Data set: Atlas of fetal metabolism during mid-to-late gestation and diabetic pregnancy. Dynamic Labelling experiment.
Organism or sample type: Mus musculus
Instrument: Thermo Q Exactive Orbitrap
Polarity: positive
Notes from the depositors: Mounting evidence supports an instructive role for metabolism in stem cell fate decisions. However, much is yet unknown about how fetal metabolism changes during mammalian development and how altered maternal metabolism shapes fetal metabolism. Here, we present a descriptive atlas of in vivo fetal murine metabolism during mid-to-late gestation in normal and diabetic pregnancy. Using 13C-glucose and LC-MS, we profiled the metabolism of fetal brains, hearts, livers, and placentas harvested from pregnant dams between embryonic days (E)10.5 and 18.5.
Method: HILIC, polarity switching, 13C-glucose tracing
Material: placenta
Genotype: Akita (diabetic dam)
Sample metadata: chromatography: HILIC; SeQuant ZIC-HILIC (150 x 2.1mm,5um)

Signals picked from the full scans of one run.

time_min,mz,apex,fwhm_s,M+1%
11.77,131.118,8.0e4,24,10
11.77,130.086,6.1e4,21,7
11.77,234.917,5.4e4,119,-
11.77,168.945,2.8e4,126,-
11.77,190.156,1.2e4,17,-
11.77,144.138,1.2e4,34,-
11.77,304.898,1.2e4,164,-
11.77,175.144,9.8e3,21,-
11.77,202.933,7.4e3,116,-
11.77,224.880,4.5e3,92,-
11.77,356.854,3.5e3,102,-
11.77,126.055,3.3e3,27,-
11.77,208.938,3.0e3,68,-
11.77,72.045,2.7e3,34,-
11.77,212.114,2.6e3,24,-
11.77,215.102,2.4e3,14,-
11.77,137.071,2.3e3,88,-
11.77,128.958,2.3e3,31,-
11.77,463.145,2.0e3,24,-
11.83,143.039,5.5e4,131,-
11.83,184.888,8.1e3,51,-
11.83,184.919,5.9e3,168,-
11.83,116.098,5.3e3,21,-
11.83,406.201,4.9e3,168,-
11.83,243.935,3.0e3,109,-
11.83,444.847,2.9e3,61,-
11.83,151.075,2.7e3,61,-
11.83,249.184,2.4e3,64,-
11.83,81.045,2.3e3,37,-
11.89,300.884,5.5e3,106,-
11.89,300.927,3.9e3,120,-
11.89,180.101,3.4e3,109,-
11.89,400.855,2.9e3,50,-
11.89,313.982,2.8e3,78,-
11.95,88.112,2.0e4,30,-
11.95,266.913,9.8e3,136,-
11.95,382.875,8.8e3,123,-
11.95,344.891,6.9e3,126,-
11.95,278.902,6.5e3,136,-
11.95,380.873,6.0e3,81,-
11.95,404.857,5.5e3,98,-
11.95,366.872,5.2e3,113,-
11.95,317.995,4.1e3,95,-
11.95,357.988,3.8e3,109,-
11.95,381.878,3.0e3,54,-
12.00,362.021,5.8e3,109,-
12.00,78.956,3.9e3,137,-
12.00,709.930,2.5e3,20,-
12.05,335.156,5.1e3,171,-
12.05,256.058,3.7e3,116,-
12.05,262.142,2.6e3,71,-
12.05,322.865,2.5e3,67,-
12.05,279.100,2.2e3,20,-
12.11,156.042,3.2e3,33,-
12.11,114.128,2.5e3,78,-
12.11,120.055,2.4e3,68,-
12.11,236.080,2.4e3,24,-
12.11,197.117,2.2e3,20,-
12.11,190.182,2.0e3,20,-
12.17,487.211,3.2e4,23,19
12.17,509.193,8.8e3,20,-
12.17,218.936,6.3e3,130,-
12.17,322.909,6.1e3,119,-
12.17,87.044,3.4e3,171,-
12.17,198.943,2.9e3,51,-
12.17,354.209,2.5e3,27,-
12.17,202.107,2.4e3,23,-
12.22,144.101,7.3e4,27,7
12.22,347.141,2.8e4,23,-
12.22,112.108,9.4e3,118,-
12.22,369.123,7.2e3,27,-
12.22,400.884,3.9e3,106,-
12.22,360.863,3.4e3,67,-
12.22,391.104,3.3e3,17,-
12.28,372.214,1.7e4,20,-
12.28,116.107,1.1e4,23,-
12.28,319.160,3.6e3,17,-
12.28,303.902,3.5e3,109,-
12.28,163.107,3.4e3,17,-
12.28,171.120,2.5e3,54,-
12.33,183.110,2.0e4,20,-
12.33,205.092,1.5e4,17,-
12.33,98.097,1.4e4,30,-
12.33,162.125,8.0e3,20,-
12.33,140.959,6.9e3,133,-
12.33,143.117,6.8e3,20,-
12.33,245.083,4.3e3,13,-
12.33,126.055,3.6e3,27,-
12.33,460.821,3.1e3,78,-
12.33,273.959,2.8e3,47,-
12.33,130.957,2.4e3,78,-
12.33,130.032,2.3e3,33,-
12.39,161.135,7.4e3,23,-
12.39,344.226,3.2e3,142,-
12.39,305.898,2.7e3,54,-
12.39,121.028,2.7e3,34,-
12.39,176.961,2.5e3,24,-
12.39,364.864,2.4e3,34,-
12.44,452.319,2.4e3,47,-
12.50,292.875,4.5e3,40,-
